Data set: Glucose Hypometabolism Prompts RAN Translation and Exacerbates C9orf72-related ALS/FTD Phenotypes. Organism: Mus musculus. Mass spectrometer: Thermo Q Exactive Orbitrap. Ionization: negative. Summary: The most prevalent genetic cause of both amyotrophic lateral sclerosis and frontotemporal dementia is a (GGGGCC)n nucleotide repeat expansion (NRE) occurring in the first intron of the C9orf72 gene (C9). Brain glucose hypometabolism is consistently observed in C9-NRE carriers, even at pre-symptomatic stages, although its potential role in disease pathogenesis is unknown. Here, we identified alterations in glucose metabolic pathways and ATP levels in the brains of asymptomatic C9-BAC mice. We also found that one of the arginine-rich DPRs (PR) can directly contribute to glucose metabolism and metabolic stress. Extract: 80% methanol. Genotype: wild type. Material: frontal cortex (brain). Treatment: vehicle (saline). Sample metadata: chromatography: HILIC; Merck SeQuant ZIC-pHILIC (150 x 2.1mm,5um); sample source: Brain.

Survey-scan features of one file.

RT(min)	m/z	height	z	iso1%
0.18	89.024	1.2e6	-	-
0.45	89.024	1.2e6	-	-
0.72	155.002	8.3e5	-	-
0.72	88.004	4.5e5	-	-
0.82	89.024	9.0e5	-	-
0.88	155.002	7.7e5	-	-
0.98	89.024	1.1e6	-	-
1.16	155.002	7.8e5	-	-
1.30	155.002	7.6e5	-	-
1.41	89.024	1.0e6	-	-
1.55	89.024	1.0e6	-	-
1.55	155.002	7.6e5	-	-
1.73	89.024	1.1e6	-	-
1.91	88.004	4.6e5	-	-
2.20	89.024	1.1e6	-	-
2.20	88.004	5.0e5	-	-
2.20	239.129	4.4e5	1	14
2.23	168.989	9.7e5	1	3
2.23	212.979	7.5e5	1	5
2.25	155.002	7.5e5	-	-
2.54	155.002	7.3e5	-	-
2.57	89.024	1.0e6	-	-
2.61	170.833	4.1e5	1	5
2.63	155.002	7.2e5	-	-
2.87	143.108	8.1e5	1	8
3.00	155.002	7.0e5	-	-
3.02	89.024	1.0e6	-	-
3.28	89.024	1.0e6	-	-
3.28	155.002	7.5e5	-	-
3.30	128.035	5.0e6	-	-
3.30	117.019	4.2e5	-	-
3.34	112.981	9.9e5	-	-
3.34	174.986	8.6e5	-	-
3.36	112.989	7.7e5	-	-
3.36	114.989	6.6e5	-	-
3.38	113.017	8.0e5	-	-
3.40	89.024	1.0e6	-	-
3.40	248.960	7.0e5	1	5
3.42	112.985	1.8e8	1	2
3.42	226.978	7.1e6	1	5
3.42	172.991	4.9e5	1	7
3.44	194.988	5.3e5	1	5
3.46	128.035	5.4e6	-	-
3.46	112.982	1.2e6	-	-
3.46	112.052	1.1e6	-	-
3.50	121.041	5.1e5	-	-
3.56	121.041	6.5e5	1	7
3.79	137.024	1.2e6	1	8
4.06	155.002	7.2e5	-	-
4.22	131.071	8.2e5	1	7
4.35	155.002	7.4e5	-	-
4.55	88.004	4.6e5	-	-
4.75	111.020	8.6e6	1	5
4.81	155.002	7.8e5	-	-
4.84	233.103	1.8e6	1	10
4.99	155.002	8.3e5	-	-
5.09	89.024	1.1e6	-	-
5.15	190.054	4.4e6	1	8
5.17	89.024	1.1e6	-	-
5.17	121.029	5.4e5	1	8
5.17	130.087	5.2e5	1	7
5.19	141.017	4.1e6	-	-
5.19	457.151	8.4e5	1	18
5.21	326.110	8.6e7	1	13
5.21	134.047	3.0e7	1	6
5.21	266.089	1.6e7	1	11
5.21	302.066	7.4e6	1	11
5.21	541.171	5.7e6	1	23
5.21	112.051	9.4e5	-	-
5.21	135.044	5.2e5	1	9
5.21	637.159	4.2e5	1	26
5.23	533.186	2.6e6	1	24
5.23	329.085	2.2e6	1	13
5.23	540.175	1.4e6	-	-
5.25	348.092	6.2e5	-	-
5.25	178.051	4.2e5	-	-
5.27	88.004	5.2e5	-	-
5.27	130.087	4.7e5	-	-
5.27	117.019	4.3e5	-	-
5.33	117.056	2.7e6	1	6
5.53	155.002	9.4e5	-	-
5.68	112.052	7.9e6	1	4
5.72	89.024	1.1e6	-	-
5.87	89.024	1.2e6	-	-
5.87	101.024	4.2e5	-	-
5.94	111.020	1.3e6	1	5
5.94	495.117	9.7e5	1	21
5.96	243.062	1.8e7	1	10
5.96	279.039	5.5e6	1	10
5.96	303.083	5.1e6	1	12
5.96	306.058	2.8e6	1	10
5.96	155.002	1.1e6	-	-
5.96	487.131	1.0e6	1	20
5.96	325.065	8.0e5	1	13
5.96	101.024	4.2e5	-	-
6.02	130.087	5.0e5	-	-
6.11	133.992	7.1e5	1	4
6.13	379.100	5.8e5	1	14
6.15	89.024	1.2e6	-	-
6.15	88.004	4.6e5	-	-
6.17	151.061	1.6e6	1	6
6.17	155.002	1.2e6	-	-
6.21	191.082	4.3e5	1	13
6.23	135.031	2.9e7	1	5
6.23	293.052	1.7e6	1	11
6.23	192.033	6.9e5	1	6
6.23	375.054	4.2e5	1	14
6.23	136.028	4.1e5	1	7
6.29	102.020	5.0e5	1	4
6.31	89.024	1.3e6	-	-
6.31	217.034	5.3e5	1	8
6.38	208.986	5.9e5	1	7
6.51	253.093	7.0e5	1	11
6.55	164.071	9.2e6	1	10
6.64	103.040	7.8e5	1	5
6.68	155.002	1.4e6	-	-
6.70	89.024	1.2e6	-	-
6.76	130.087	1.5e7	1	0
6.76	131.090	1.1e6	1	2
6.78	87.009	5.1e5	-	-
6.87	189.034	5.3e5	-	-
6.93	87.009	9.0e5	1	3
6.93	132.012	4.2e5	-	-
6.97	330.069	4.1e5	1	12
6.99	535.154	1.4e6	1	22
6.99	281.099	8.7e5	1	10
6.99	486.184	8.3e5	1	21
6.99	557.135	4.6e5	1	24
7.01	267.073	2.5e7	1	11
7.01	437.214	1.7e6	1	18
7.01	309.112	4.5e5	1	14
7.03	218.103	1.3e7	1	10
7.03	89.024	1.4e6	-	-
7.05	349.076	5.3e5	-	-
7.07	410.130	8.1e5	1	19
7.07	392.120	7.3e5	1	16
7.09	155.002	1.6e6	-	-
7.11	110.976	5.2e5	-	-
7.13	131.090	4.4e5	1	4
7.15	89.024	1.5e6	-	-
7.17	191.078	9.0e5	1	6
7.19	117.019	6.0e5	-	-
7.23	128.035	5.5e6	-	-
7.23	160.061	5.5e5	1	7
7.26	130.051	8.5e5	1	6
7.30	112.988	9.2e5	1	4
7.30	112.988	5.5e5	1	6
7.30	194.906	5.1e5	-	-
7.34	233.030	1.9e6	-	-
7.34	208.986	6.1e5	1	7
7.36	190.036	9.5e5	1	7
7.36	347.025	6.7e5	1	15
7.36	365.036	4.8e5	1	13
7.38	89.024	1.5e6	-	-
7.41	88.004	4.9e5	-	-
7.43	99.009	8.0e5	1	5
7.43	111.009	7.4e5	-	-
7.45	166.018	3.7e6	1	4
7.45	173.009	2.8e6	-	-
7.45	129.019	2.2e6	1	6
7.45	228.993	1.2e6	-	-
7.45	358.045	4.7e5	1	11
7.47	226.996	3.8e6	-	-
7.47	254.015	2.7e6	-	-
7.47	142.998	9.8e5	1	6
7.47	147.030	7.3e5	-	-
7.49	103.040	2.5e6	-	-
7.49	89.024	1.6e6	-	-
7.49	203.082	1.5e6	1	11
7.49	242.078	1.3e6	1	10
7.51	236.005	6.1e5	1	8
7.53	181.050	1.3e6	1	9
7.53	223.082	8.6e5	1	8
7.53	373.077	4.4e5	1	18
7.55	148.044	4.4e6	1	5
7.55	103.040	3.5e6	1	5
7.55	89.024	1.7e6	-	-
7.55	340.070	4.2e5	1	11
7.68	89.024	3.5e6	-	-
7.68	155.002	1.9e6	-	-
7.68	178.018	6.8e5	1	5
7.68	243.062	5.9e5	1	11
7.70	160.061	7.8e5	1	6
7.72	143.057	7.3e5	1	5
7.74	101.024	5.4e5	-	-
7.74	90.028	4.6e5	-	-
7.76	263.111	2.8e6	1	7
7.76	203.090	1.0e6	1	6
7.81	112.051	8.4e5	-	-
7.81	89.046	5.5e5	-	-
7.83	89.021	1.4e6	-	-
7.85	293.121	8.3e5	1	6
7.89	89.024	4.9e8	1	4
7.89	187.042	7.8e7	1	7
7.89	186.045	2.0e7	1	2
7.89	221.012	2.0e6	1	3
7.91	115.021	6.2e5	-	-
7.93	128.035	4.7e6	-	-
7.93	201.038	1.3e6	1	4
7.95	89.002	3.3e6	1	4
7.95	171.027	1.6e6	1	8
7.95	288.986	1.1e6	-	-
7.95	89.020	1.1e6	-	-
7.95	89.033	7.5e5	-	-
7.95	89.015	7.0e5	-	-
7.95	89.019	6.8e5	-	-
7.95	125.001	5.6e5	-	-
7.95	89.017	4.5e5	-	-
7.97	179.056	4.1e6	1	6
7.97	155.001	1.5e6	-	-
7.97	89.018	5.6e5	-	-
7.97	88.909	4.6e5	-	-
8.01	89.024	6.1e8	1	3
8.01	90.027	2.2e7	1	13
8.01	116.071	4.8e6	-	-
8.01	87.009	1.4e6	-	-
8.01	103.040	1.4e6	-	-
8.01	263.041	4.2e5	1	12
8.03	270.975	6.8e5	-	-
8.03	114.056	6.8e5	-	-
8.05	89.026	1.5e7	1	1
8.05	89.047	2.4e6	-	-
8.05	281.051	4.9e5	-	-
8.09	116.072	6.7e6	1	5
8.09	89.027	2.4e6	1	8
8.09	89.046	1.8e6	-	-
8.09	89.003	4.6e5	-	-
8.13	282.084	1.3e6	1	14
8.15	89.024	2.6e8	-	-
8.15	114.056	3.7e6	1	6
8.15	155.001	1.8e6	-	-
8.15	335.143	1.2e6	1	9
8.15	228.993	5.5e5	-	-
8.19	89.024	1.8e8	-	-
8.19	116.035	4.2e5	-	-
8.21	217.083	1.2e6	1	8
8.27	151.061	1.5e6	1	6
8.27	222.134	8.2e5	1	13
8.29	130.087	7.3e5	-	-
8.29	117.019	4.9e5	-	-
8.31	89.024	1.2e8	-	-
8.31	119.035	5.0e6	1	5
8.31	141.017	4.2e6	-	-
8.33	152.002	2.9e6	1	4
8.33	280.068	1.3e6	1	12
8.35	89.024	1.4e8	-	-
8.35	151.026	2.1e7	1	6
8.35	217.003	6.8e5	-	-
8.35	304.035	4.6e5	1	11
8.37	128.035	2.1e7	1	0
8.37	320.062	2.6e6	1	14
8.37	302.051	1.5e6	-	-
8.37	129.038	1.2e6	1	4
8.39	142.998	6.1e5	-	-
8.41	155.002	2.0e6	-	-
8.41	101.024	5.5e5	-	-
8.41	169.017	4.8e5	1	7
8.43	155.010	2.2e6	1	5
8.43	111.020	8.6e5	1	5
8.43	302.000	4.1e5	1	9
8.45	130.087	6.7e5	1	7
8.47	90.028	2.9e6	-	-
8.47	220.119	1.5e6	1	11
8.49	146.082	6.2e5	1	8
8.49	214.022	4.8e5	-	-
8.53	89.024	5.7e7	-	-
8.53	142.998	7.6e5	1	6
8.53	101.024	6.2e5	-	-
8.53	206.103	4.2e5	1	10
8.55	222.134	4.4e6	1	9
8.55	187.072	2.3e6	1	8
8.55	190.035	7.5e5	1	6
8.55	281.107	7.2e5	1	12
8.55	263.097	4.2e5	-	-
8.57	208.119	2.6e6	1	8
8.57	194.103	6.5e5	1	8
8.57	146.046	4.2e5	-	-
8.59	89.024	4.7e7	1	4
8.59	91.003	8.3e5	-	-
8.61	283.078	7.9e5	1	9
8.69	254.015	7.1e6	1	6
8.69	180.066	3.8e6	1	9
8.69	236.004	2.1e6	1	6
8.69	146.966	9.2e5	-	-
8.71	91.003	1.8e6	1	3
8.71	105.019	1.1e6	1	4
8.73	146.046	1.6e6	1	5
8.73	235.953	6.7e5	-	-
8.73	140.986	4.4e5	-	-
8.76	127.001	1.2e6	-	-
8.76	159.077	4.5e5	1	6
8.82	89.024	3.2e7	1	3
8.86	185.022	5.0e6	1	4
8.88	377.049	1.3e6	1	12
8.88	358.987	5.3e5	1	10
8.88	389.049	4.2e5	1	14
8.90	89.024	2.9e7	1	4
8.90	203.020	3.8e6	1	8
8.90	202.012	5.2e5	-	-
8.92	101.024	5.0e5	-	-
8.92	173.093	5.0e5	1	8
8.96	89.024	2.9e7	1	3
8.96	189.040	1.9e6	1	8
9.03	181.072	2.0e6	1	7
9.03	90.028	9.3e5	-	-
9.07	124.991	2.5e7	1	2
9.07	317.018	2.7e6	1	8
9.07	299.007	4.3e5	1	10
9.09	298.956	1.6e6	-	-
9.09	376.934	6.2e5	1	16
9.11	157.036	9.7e5	-	-
9.11	88.004	4.5e5	-	-
9.16	171.066	9.6e5	1	8
9.18	90.028	7.3e5	-	-
9.18	75.009	5.3e5	-	-
9.18	173.056	4.5e5	1	8
9.22	226.996	1.8e6	1	7
9.26	89.024	2.0e7	1	0
9.26	172.958	1.4e6	-	-
9.30	189.004	6.0e5	1	6
9.30	228.993	5.6e5	1	8
9.33	345.022	1.2e6	1	10
9.33	326.961	4.4e5	1	13
9.35	152.996	2.9e6	1	3
9.35	126.905	2.9e6	-	-
9.35	196.028	2.9e6	1	5
9.35	129.019	2.1e6	-	-
9.35	318.932	7.5e5	1	7
9.39	155.002	2.7e6	-	-
9.39	88.040	1.8e6	-	-
9.41	88.004	5.0e5	-	-
9.43	239.077	6.9e5	1	8
9.43	130.051	4.7e5	-	-
9.43	302.101	4.5e5	1	12
9.45	316.116	1.4e7	1	11
9.45	242.080	2.7e6	1	8
9.45	252.066	6.2e5	1	7
9.45	239.115	5.1e5	1	10
9.45	142.998	4.8e5	-	-
9.47	132.030	3.2e6	1	4
9.47	181.029	1.0e6	-	-
9.47	88.004	4.6e5	-	-
9.49	130.087	5.9e5	-	-
9.51	387.165	4.4e6	1	12
9.53	343.050	8.2e5	-	-
9.53	130.052	5.5e5	1	9
9.55	88.040	4.2e7	1	4
9.55	283.113	1.2e6	-	-
9.55	130.056	5.2e5	-	-
9.55	189.088	5.2e5	1	7
9.57	112.985	6.6e5	-	-
9.57	304.078	6.1e5	-	-
9.57	142.998	6.0e5	-	-
9.58	130.062	8.8e7	1	0
9.58	88.040	4.4e7	1	3
9.58	261.131	8.1e6	1	9
9.58	131.065	4.1e6	1	2
9.58	392.201	3.3e6	1	13
9.58	105.019	2.3e6	1	4
9.58	654.339	1.1e6	1	26
9.58	131.059	1.1e6	1	5
9.58	212.065	7.1e5	-	-
9.58	523.270	5.9e5	1	19
9.58	785.409	5.7e5	1	34
9.60	116.072	5.0e5	-	-
9.62	89.024	1.6e7	-	-
9.62	112.051	8.9e6	1	5
9.62	112.985	6.7e5	-	-
9.66	139.984	7.9e5	-	-
9.66	294.993	4.8e5	-	-
9.68	89.024	1.4e7	-	-
9.68	127.051	1.3e6	1	5
9.70	126.031	6.1e5	-	-
9.72	292.067	2.7e6	1	12
9.72	142.998	1.3e6	1	6
9.72	309.094	6.7e5	1	14
9.76	118.051	2.9e7	1	5
9.78	310.078	4.6e6	1	12
9.78	173.009	2.7e6	1	7
9.78	139.984	2.1e6	-	-
9.78	99.009	7.2e5	-	-
9.78	74.025	4.5e5	-	-
9.80	154.062	6.0e6	1	6
9.80	129.019	2.9e6	-	-
9.80	208.986	4.6e5	1	7
9.82	89.024	1.5e7	1	3
9.82	226.996	1.8e6	1	7
9.82	292.016	1.4e6	-	-
9.82	236.005	5.7e5	1	7
9.82	131.046	5.6e5	1	6
9.82	174.040	4.3e5	1	8
9.84	254.015	1.9e6	1	6
9.86	130.087	6.5e5	-	-
9.86	116.072	5.2e5	-	-
9.88	119.035	5.2e6	-	-
9.91	135.030	2.4e7	1	4
9.91	89.024	1.4e7	-	-
9.91	327.056	2.8e6	1	10
9.91	308.995	1.4e6	-	-
9.97	172.958	9.2e5	-	-
